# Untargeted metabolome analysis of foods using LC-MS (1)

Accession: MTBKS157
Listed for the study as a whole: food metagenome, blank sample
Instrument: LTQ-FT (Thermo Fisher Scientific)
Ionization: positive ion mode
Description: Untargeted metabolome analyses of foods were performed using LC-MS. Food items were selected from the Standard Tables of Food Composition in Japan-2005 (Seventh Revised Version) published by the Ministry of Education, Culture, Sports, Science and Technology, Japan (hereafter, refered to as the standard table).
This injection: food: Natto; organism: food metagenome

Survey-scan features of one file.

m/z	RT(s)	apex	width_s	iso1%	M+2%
696.321	2213	8.6e5	24	32	-
532.298	2216	3.6e6	12	22	3
656.361	2217	5.8e6	11	23	3
540.273	2221	8.5e5	12	47	-
463.219	2222	3.4e6	14	18	-
1051.461	2222	1.5e6	13	50	17
458.298	2224	1.4e6	12	19	-
445.302	2232	2.1e6	12	20	-
359.229	2232	8.9e5	11	21	-
975.444	2233	8.0e5	27	52	-
399.260	2235	6.1e6	11	14	-
458.193	2235	8.2e5	15	29	-
628.303	2237	8.2e5	18	54	-
657.344	2239	2.1e7	31	23	4
679.367	2240	1.1e6	12	32	-
897.422	2244	1.1e6	23	40	12
557.330	2247	1.1e6	11	19	-
423.224	2247	8.4e5	16	25	-
352.187	2248	2.1e6	11	17	-
245.186	2248	2.1e6	15	-	-
839.380	2250	8.8e5	14	33	11
246.189	2254	2.1e6	7	-	-
798.419	2256	1.5e6	12	33	9
245.186	2259	2.4e7	20	9	1
489.364	2259	7.3e6	16	22	2
633.359	2260	4.6e6	12	26	4
688.388	2263	1.8e6	11	27	5
479.287	2270	2.5e6	14	25	-
551.811	2270	1.6e6	12	61	-
1047.524	2276	1.7e6	23	43	-
571.382	2278	2.7e6	11	26	-
570.350	2283	3.9e6	11	28	4
623.304	2283	1.4e6	13	31	-
1070.587	2283	1.0e6	14	62	21
603.299	2284	2.8e6	26	26	-
535.796	2284	2.5e6	11	45	-
631.840	2285	1.9e7	11	59	-
566.283	2290	2.3e6	12	23	5
559.310	2290	1.4e6	11	25	-
431.250	2290	1.0e6	12	18	-
569.366	2291	6.0e6	12	22	2
780.396	2291	2.2e6	15	74	-
528.340	2296	2.2e6	12	26	-
359.229	2297	2.9e6	11	12	-
1057.519	2299	1.9e6	22	48	17
970.560	2299	1.2e6	15	44	13
775.421	2300	1.1e6	12	29	37
720.363	2306	1.0e6	11	76	-
445.266	2310	1.1e6	14	-	-
497.953	2310	8.1e5	10	80	-
669.326	2310	8.1e5	13	43	-
746.426	2312	1.1e6	10	93	-
580.261	2314	1.4e7	15	27	3
585.361	2314	4.9e6	12	20	3
780.888	2317	1.9e6	22	67	-
359.229	2318	1.3e6	12	17	-
408.249	2320	2.6e6	12	18	-
515.214	2321	1.3e6	14	26	-
442.197	2325	2.9e6	12	24	-
704.362	2327	9.1e5	29	35	-
659.471	2328	8.7e5	12	32	-
330.239	2329	3.5e6	14	13	-
373.245	2331	1.2e6	12	19	-
401.276	2331	9.0e5	14	-	-
1265.541	2332	1.5e6	20	-	-
1088.456	2332	8.1e5	25	62	21
790.411	2333	1.1e6	12	40	11
445.266	2333	8.9e5	15	22	-
459.774	2336	1.2e6	12	55	-
443.743	2336	9.3e5	10	35	-
393.213	2339	2.3e6	12	16	-
416.182	2339	2.0e6	12	19	-
1266.544	2340	1.0e6	22	-	-
332.218	2342	3.4e6	12	16	-
1081.508	2347	8.9e5	22	59	18
898.491	2348	1.9e6	19	35	11
776.406	2350	1.3e6	13	31	8
373.245	2350	9.5e5	34	-	-
829.431	2351	4.2e6	23	34	7
542.319	2351	1.2e6	13	24	-
682.365	2352	3.0e6	11	60	-
980.461	2352	9.0e5	27	-	-
316.223	2355	6.3e6	13	13	-
631.440	2355	1.2e6	9	30	-
599.377	2356	1.9e6	12	31	-
591.314	2358	1.6e6	17	28	-
469.208	2359	1.7e6	12	21	-
659.398	2360	2.7e6	11	23	-
279.170	2362	4.4e6	5	24	-
1220.585	2363	1.2e6	23	-	-
492.282	2363	1.0e6	12	28	-
566.319	2364	2.4e6	14	26	6
401.276	2364	1.0e6	18	22	-
789.415	2366	3.5e6	23	32	7
301.212	2366	1.1e6	14	15	-
394.197	2367	8.2e5	15	22	-
346.233	2368	1.4e7	14	13	1
279.170	2368	1.1e7	14	-	-
691.461	2368	1.6e6	12	28	8
624.397	2370	2.0e6	12	27	4
621.804	2373	1.0e6	34	65	-
647.325	2378	1.0e6	12	26	-
336.138	2379	4.1e6	15	13	4
428.218	2383	3.4e6	13	19	2
564.273	2383	1.8e6	23	48	-
332.218	2385	1.5e6	19	12	-
433.245	2386	1.8e6	12	17	-
964.440	2389	2.5e6	22	41	-
514.324	2392	3.6e6	11	19	3
374.229	2392	2.0e6	14	18	-
699.358	2392	1.2e6	11	67	-
873.364	2396	5.8e6	23	36	8
375.203	2397	4.2e6	12	17	-
495.282	2399	2.9e6	12	20	-
498.311	2399	1.7e6	9	36	-
488.272	2400	1.0e6	12	-	-
718.378	2401	1.9e6	20	27	6
613.391	2405	1.7e7	12	26	3
1221.570	2405	1.6e6	23	56	17
526.324	2408	2.5e6	15	22	3
393.213	2409	2.2e6	14	18	-
548.272	2409	1.3e6	14	26	-
862.454	2409	9.1e5	13	37	-
346.234	2412	1.5e6	12	17	-
316.223	2412	1.3e6	21	-	-
609.331	2413	1.3e6	11	64	-
662.352	2413	1.0e6	12	21	-
678.420	2417	1.0e6	31	32	10
679.330	2419	7.3e6	23	29	4
589.319	2420	7.2e6	12	22	3
520.277	2420	8.7e5	13	30	-
301.212	2420	8.0e5	9	16	-
793.373	2424	5.9e6	24	32	6
279.170	2428	2.5e7	15	13	1
557.334	2428	3.9e6	12	26	4
653.315	2429	8.7e5	16	24	-
1056.597	2429	8.6e5	12	53	15
427.291	2431	5.7e6	16	18	-
705.456	2431	2.2e6	15	36	-
432.224	2435	7.0e6	13	18	2
557.261	2436	1.8e6	13	24	5
874.469	2439	2.2e6	13	41	11
336.192	2440	1.8e6	13	16	-
399.260	2443	2.1e6	13	18	-
623.304	2443	1.2e6	12	31	-
429.307	2444	3.3e6	13	18	-
445.266	2444	1.4e6	15	19	-
707.472	2444	8.4e5	15	40	-
342.239	2445	8.4e5	21	15	-
515.251	2447	8.0e5	15	29	-
742.413	2448	1.1e7	28	34	6
688.383	2449	1.7e6	11	63	-
769.446	2451	1.7e6	12	28	7
595.273	2453	3.0e6	12	21	3
527.319	2455	2.6e6	12	21	-
665.315	2455	1.6e6	15	25	7
506.298	2456	2.1e6	12	23	-
1014.514	2457	2.1e6	22	49	14
569.366	2457	1.3e6	16	25	6
504.282	2457	9.4e5	13	24	-
536.272	2460	3.1e6	13	20	-
364.223	2461	4.1e6	12	14	-
445.302	2463	1.6e6	12	20	-
556.277	2466	2.3e6	14	30	4
344.254	2467	2.8e6	23	16	-
318.181	2468	1.6e6	15	18	-
647.377	2472	1.1e6	11	36	8
427.292	2476	1.3e6	15	20	-
512.345	2479	1.2e6	12	21	-
627.372	2483	8.1e5	30	27	-
565.833	2486	8.5e5	12	55	-
417.118	2487	1.1e7	19	18	1
833.230	2489	4.7e6	17	40	12
426.203	2489	8.8e5	18	30	-
770.431	2490	2.0e6	25	-	-
728.418	2491	1.1e7	17	29	5
555.350	2491	7.7e6	14	22	3
773.421	2494	1.3e6	15	32	9
497.239	2496	9.5e6	12	23	3
913.354	2496	8.6e5	12	48	14
344.254	2498	1.7e6	13	15	-
649.320	2500	1.7e6	19	23	5
794.358	2500	1.3e6	28	39	10
559.325	2501	1.1e6	12	32	-
562.288	2502	3.4e6	16	26	-
408.213	2506	7.3e6	13	17	-
350.208	2506	9.6e5	13	20	-
627.315	2507	2.2e6	13	26	-
690.381	2511	1.5e7	12	32	4
421.746	2518	3.3e6	8	-	-
750.369	2520	9.9e5	18	30	-
447.129	2521	4.3e6	16	19	1
764.305	2524	8.2e5	12	41	13
344.254	2526	3.1e6	16	12	-
318.181	2526	2.6e6	15	18	-
525.272	2526	8.7e5	14	26	-
421.244	2528	1.3e7	30	39	-
514.324	2528	3.8e6	12	19	-
841.480	2529	6.5e7	30	43	9
408.250	2532	1.2e6	13	16	-
679.331	2533	2.5e6	12	31	5
620.313	2533	1.6e6	12	34	4
509.261	2537	2.0e6	14	22	-
394.198	2537	1.3e6	16	17	-
313.155	2541	1.4e6	13	18	-
837.402	2541	1.2e6	20	37	10
770.431	2547	3.9e6	14	31	7
758.385	2549	8.6e5	11	74	-
505.925	2550	8.6e5	8	56	-
644.852	2551	1.2e6	11	61	-
344.254	2556	5.6e6	14	12	-
721.487	2556	1.1e6	11	40	6
378.239	2557	4.9e6	13	16	1
472.313	2558	1.3e6	13	24	-
315.228	2567	4.1e6	15	12	-
610.288	2567	3.4e6	15	26	4
817.447	2567	1.1e6	20	36	10
731.899	2573	2.9e6	10	65	-
408.249	2573	2.0e6	14	19	-
523.751	2573	1.8e6	11	51	-
512.345	2577	1.2e6	13	21	-
376.223	2578	8.5e5	14	23	-
400.187	2581	1.3e6	11	19	-
625.393	2590	3.9e6	11	23	4
694.386	2590	1.2e6	12	68	-
576.303	2592	4.8e6	15	27	3
427.198	2594	8.7e5	13	22	-
737.327	2595	1.4e6	12	31	8
732.358	2598	9.4e5	16	29	-
358.270	2600	2.7e6	14	15	-
318.181	2602	5.4e6	14	13	1
493.303	2602	1.1e6	14	22	-
378.239	2603	3.3e6	14	18	-
572.364	2607	1.9e7	13	23	2
631.310	2609	2.7e6	15	27	4
405.213	2609	1.4e6	14	17	-
441.307	2617	2.9e6	20	20	-
315.228	2618	1.6e6	14	16	-
526.361	2621	2.1e6	13	24	3
804.919	2624	1.5e6	13	72	-
613.392	2625	4.2e6	11	26	3
987.554	2628	3.4e6	15	45	11
349.212	2634	1.1e6	19	18	-
572.365	2636	6.1e6	13	24	3
447.261	2637	9.2e5	27	22	-
857.464	2640	2.4e6	12	37	6
945.505	2643	1.0e6	10	101	-
595.167	2644	1.2e6	15	27	-
384.192	2644	9.1e5	17	20	-
675.372	2644	8.5e5	13	37	-
497.240	2646	1.2e6	13	23	-
315.228	2648	1.4e6	12	16	-
683.435	2648	8.0e5	11	29	-
570.332	2655	4.3e6	14	22	3
467.232	2658	1.2e7	13	19	3
568.241	2661	1.6e6	14	28	-
378.239	2662	3.8e6	13	14	-
472.256	2662	2.7e6	13	20	3
857.464	2666	8.4e5	14	38	12
493.266	2669	5.1e6	14	18	2
605.367	2672	2.7e6	12	26	3
588.273	2672	1.0e6	12	43	-
647.377	2675	1.1e6	11	25	-
656.367	2676	8.0e5	15	33	7
481.209	2679	8.9e5	15	24	-
358.270	2680	5.8e6	24	14	1
715.534	2680	1.2e6	14	30	7
811.494	2680	1.1e6	13	39	10
562.288	2683	3.5e6	16	22	3
686.392	2690	1.2e6	12	27	5
706.274	2698	8.2e5	23	30	9
378.239	2703	1.8e6	13	19	-
696.303	2708	3.7e6	11	23	5
824.765	2714	1.6e6	17	177	-
792.348	2717	1.6e6	12	79	-
521.298	2719	8.6e5	13	25	-
540.376	2721	2.1e6	13	24	3
911.527	2723	1.0e6	38	46	12
514.361	2723	8.0e5	13	20	-
392.255	2724	2.4e6	13	18	2
455.323	2724	9.6e5	18	21	-
592.371	2726	1.4e6	15	29	-
769.847	2726	1.0e6	21	78	-
568.324	2730	9.9e5	14	85	-
358.270	2732	5.5e6	12	15	1
756.828	2732	1.1e6	12	81	-
552.375	2740	8.7e6	13	25	3
1269.614	2746	4.8e6	14	64	18
475.292	2751	1.2e6	15	25	-
679.403	2757	2.8e6	11	27	5
478.292	2764	1.3e6	14	22	-
433.112	2766	1.5e7	23	19	1
865.220	2766	4.0e6	19	39	10
706.305	2769	9.1e5	14	75	-
392.254	2777	2.4e6	28	18	-
954.569	2777	2.2e6	28	47	12
517.133	2780	9.5e6	16	21	2
410.207	2785	3.3e6	23	18	2
1253.623	2788	9.3e5	16	77	23
457.338	2791	7.4e6	15	19	2
606.018	2798	1.1e6	13	121	-
627.408	2801	4.2e6	12	24	4
1204.616	2804	1.5e6	15	59	18
477.308	2805	1.2e6	13	21	-
521.297	2811	2.3e6	13	21	-
488.230	2811	1.5e6	24	-	-
659.414	2811	1.2e6	13	29	5
734.889	2811	8.1e5	24	90	-
575.262	2814	2.2e6	16	24	4
1311.629	2817	1.1e6	15	58	26
622.345	2818	2.6e6	13	25	3
606.018	2818	9.1e5	13	101	-
659.363	2818	8.6e5	15	28	-
655.256	2824	9.4e5	14	29	6
642.408	2828	8.1e5	20	27	8
528.376	2830	2.1e6	13	23	3
540.282	2831	3.5e6	11	26	3
954.570	2834	9.2e5	26	55	13
392.255	2836	2.1e6	34	19	-
349.212	2837	8.8e5	13	16	-
762.405	2839	8.9e5	13	31	10
723.372	2840	1.6e6	13	31	6
459.129	2844	1.3e6	17	20	-
518.298	2849	3.4e6	13	26	2
685.451	2856	1.5e6	11	28	5
448.281	2859	9.6e5	14	24	-
675.372	2864	1.4e6	13	26	-
1107.560	2866	4.6e6	16	51	15
561.283	2872	1.5e6	14	27	4
618.304	2874	4.2e6	14	30	4
1137.574	2879	8.2e5	14	60	18
646.340	2881	2.6e6	22	71	-
1291.679	2881	1.1e6	22	62	29
738.478	2883	1.3e6	13	32	6
1027.566	2887	8.4e5	26	54	18
774.410	2887	8.3e5	14	39	7
774.438	2889	2.3e7	12	39	7
541.266	2892	3.5e6	14	23	3
1311.628	2894	1.5e6	16	72	26
808.424	2902	9.7e5	20	87	-
349.212	2910	1.0e6	15	17	-
440.249	2913	2.3e6	14	16	-
862.466	2913	1.9e6	11	34	9
845.440	2913	9.4e5	11	38	11
853.483	2915	9.8e5	11	38	13
459.128	2916	5.5e6	17	20	2
917.252	2918	1.0e6	11	45	13
491.323	2922	1.6e6	17	25	3
840.474	2931	1.6e6	28	84	-
768.488	2934	8.0e5	14	42	7
1311.625	2937	4.6e6	14	66	22
975.519	2939	1.6e6	18	49	13
522.218	2942	1.6e6	14	21	4
1107.562	2953	1.9e6	16	47	14
975.519	2969	1.0e6	20	46	16
431.265	2976	3.1e6	14	17	2
692.324	2982	2.1e6	12	30	6
749.342	2983	2.8e7	13	37	5
1353.636	2996	1.8e6	16	69	22
840.966	2998	1.6e6	17	92	-
994.433	3009	1.7e6	15	43	14
912.410	3020	2.8e6	16	43	8
533.128	3026	2.0e7	19	24	3
1065.254	3026	1.2e6	16	52	19
1251.642	3037	1.8e6	14	64	21
1149.571	3065	3.5e6	16	60	18
1353.638	3065	8.7e5	21	68	24
813.465	3067	8.3e5	18	42	11
570.422	3073	3.7e6	19	24	3
897.509	3076	9.2e5	23	112	-
557.275	3081	8.9e6	19	31	3
562.303	3085	1.5e6	15	25	3
1033.521	3087	1.1e6	20	128	-
641.461	3093	8.1e5	15	28	5
752.417	3094	1.3e6	21	83	-
809.363	3096	1.4e6	13	38	8
945.508	3097	1.8e6	15	46	11
630.217	3110	6.0e6	16	28	4
677.320	3127	1.9e6	22	24	3
677.822	3131	1.2e6	21	-	-
1353.632	3133	5.8e6	19	90	26
975.516	3133	3.2e6	24	47	14
1354.138	3133	2.6e6	17	203	-
604.408	3137	1.1e6	15	26	5
722.328	3150	1.0e7	14	39	7
475.124	3151	2.0e6	19	18	2
1191.584	3153	1.3e6	14	63	18
975.518	3166	1.2e6	18	48	15
959.523	3172	1.2e6	17	50	14
1337.641	3174	1.1e6	15	73	24
544.350	3188	8.8e5	14	24	4
706.324	3188	8.4e5	13	70	-
733.484	3199	2.2e7	16	38	7
1395.648	3202	1.7e6	17	81	27
635.298	3204	2.0e6	22	32	6
475.123	3209	1.2e7	17	19	1
1091.565	3215	2.6e6	25	53	16
734.318	3218	2.1e6	16	28	5
1191.584	3218	8.9e5	16	61	20
975.518	3239	1.2e6	15	47	-
